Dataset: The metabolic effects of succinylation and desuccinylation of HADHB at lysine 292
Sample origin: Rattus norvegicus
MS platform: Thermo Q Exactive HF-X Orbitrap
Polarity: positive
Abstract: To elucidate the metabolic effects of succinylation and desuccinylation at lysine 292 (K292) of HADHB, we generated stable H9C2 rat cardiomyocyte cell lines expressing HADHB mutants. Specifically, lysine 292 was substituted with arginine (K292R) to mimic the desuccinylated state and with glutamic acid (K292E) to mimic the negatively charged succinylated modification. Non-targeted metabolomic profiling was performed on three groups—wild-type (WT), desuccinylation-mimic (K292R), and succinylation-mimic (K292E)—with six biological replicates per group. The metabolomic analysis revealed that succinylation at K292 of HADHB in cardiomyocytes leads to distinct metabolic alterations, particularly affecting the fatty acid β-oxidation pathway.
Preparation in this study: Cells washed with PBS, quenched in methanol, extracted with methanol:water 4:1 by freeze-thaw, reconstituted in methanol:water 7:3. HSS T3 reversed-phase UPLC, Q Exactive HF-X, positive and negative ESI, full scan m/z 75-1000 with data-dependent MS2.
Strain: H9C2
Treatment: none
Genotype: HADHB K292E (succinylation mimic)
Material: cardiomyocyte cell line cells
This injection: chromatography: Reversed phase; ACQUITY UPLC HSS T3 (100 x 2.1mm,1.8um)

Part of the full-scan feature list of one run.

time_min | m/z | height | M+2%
3.19 | 252.997 | 5.9e5 | -
3.20 | 506.784 | 1.1e6 | -
3.20 | 312.859 | 9.9e5 | -
3.20 | 573.013 | 9.7e5 | -
3.20 | 356.524 | 9.1e5 | -
3.20 | 113.096 | 9.1e5 | -
3.20 | 351.454 | 7.0e5 | -
3.22 | 180.102 | 5.4e6 | -
3.22 | 295.896 | 1.6e6 | -
3.23 | 621.446 | 6.5e6 | -
3.23 | 450.594 | 3.8e6 | -
3.23 | 344.410 | 3.1e6 | -
3.23 | 891.497 | 2.1e6 | -
3.23 | 268.649 | 2.1e6 | -
3.23 | 579.307 | 1.8e6 | -
3.23 | 891.924 | 1.7e6 | -
3.23 | 344.612 | 1.2e6 | -
3.23 | 385.615 | 7.5e5 | -
3.23 | 141.984 | 7.2e5 | -
3.23 | 675.888 | 6.6e5 | -
3.24 | 891.638 | 2.6e6 | -
3.24 | 338.948 | 1.9e6 | -
3.24 | 572.675 | 1.2e6 | -
3.24 | 104.031 | 7.6e5 | -
3.24 | 620.883 | 7.4e5 | -
3.24 | 353.705 | 6.6e5 | -
3.24 | 573.344 | 6.6e5 | -
3.24 | 182.032 | 6.3e5 | -
3.25 | 344.009 | 6.5e6 | -
3.25 | 344.211 | 5.8e6 | -
3.25 | 880.357 | 3.2e6 | 23
3.25 | 241.110 | 3.2e6 | -
3.25 | 891.352 | 1.5e6 | -
3.25 | 151.097 | 1.4e6 | -
3.25 | 481.212 | 1.3e6 | -
3.25 | 892.065 | 1.3e6 | -
3.25 | 505.768 | 1.3e6 | -
3.25 | 335.127 | 1.2e6 | -
3.25 | 828.251 | 1.0e6 | -
3.25 | 353.453 | 8.5e5 | -
3.25 | 506.943 | 7.0e5 | -
3.25 | 341.406 | 6.8e5 | -
3.25 | 167.999 | 6.4e5 | -
3.25 | 174.113 | 6.3e5 | -
3.25 | 391.235 | 6.1e5 | -
3.25 | 256.264 | 5.9e5 | -
3.25 | 162.076 | 5.9e5 | -
3.27 | 116.107 | 6.8e6 | -
3.27 | 430.011 | 5.3e6 | -
3.27 | 595.295 | 2.8e6 | -
3.27 | 414.040 | 2.3e6 | -
3.27 | 440.682 | 2.2e6 | -
3.27 | 413.840 | 1.6e6 | -
3.27 | 471.930 | 1.4e6 | -
3.27 | 560.285 | 1.3e6 | -
3.27 | 891.210 | 1.1e6 | -
3.27 | 621.024 | 7.3e5 | -
3.27 | 313.194 | 6.1e5 | -
3.28 | 212.118 | 1.6e6 | -
3.28 | 506.018 | 1.2e6 | -
3.28 | 724.366 | 1.0e6 | -
3.28 | 197.079 | 7.5e5 | -
3.29 | 476.308 | 7.6e6 | -
3.29 | 555.806 | 3.9e6 | -
3.29 | 110.522 | 3.9e6 | -
3.29 | 459.282 | 1.4e6 | -
3.29 | 120.056 | 1.4e6 | -
3.29 | 194.081 | 1.2e6 | -
3.29 | 481.760 | 1.0e6 | -
3.29 | 621.939 | 8.8e5 | -
3.29 | 497.239 | 7.1e5 | -
3.29 | 164.067 | 6.2e5 | -
3.29 | 129.139 | 6.0e5 | -
3.30 | 233.095 | 7.7e6 | -
3.30 | 576.049 | 5.3e6 | -
3.30 | 575.799 | 4.2e6 | -
3.30 | 151.005 | 2.0e6 | -
3.30 | 472.265 | 1.3e6 | -
3.30 | 481.594 | 1.1e6 | -
3.32 | 555.554 | 3.2e6 | -
3.32 | 476.598 | 7.0e5 | -
3.32 | 538.163 | 6.1e5 | -
3.33 | 557.818 | 6.5e6 | -
3.33 | 446.657 | 4.8e6 | -
3.33 | 601.972 | 2.5e6 | -
3.33 | 495.607 | 2.3e6 | -
3.33 | 487.089 | 9.6e5 | -
3.33 | 486.923 | 8.3e5 | -
3.33 | 458.061 | 6.6e5 | -
3.33 | 80.949 | 6.6e5 | -
3.34 | 446.454 | 7.9e6 | -
3.34 | 391.718 | 7.9e6 | -
3.34 | 446.257 | 7.4e6 | -
3.34 | 111.117 | 6.8e6 | -
3.34 | 627.834 | 3.7e6 | -
3.34 | 338.687 | 3.1e6 | -
3.34 | 359.196 | 1.7e6 | -
3.34 | 124.112 | 1.5e6 | -
3.34 | 447.057 | 1.4e6 | -
3.34 | 743.088 | 1.4e6 | -
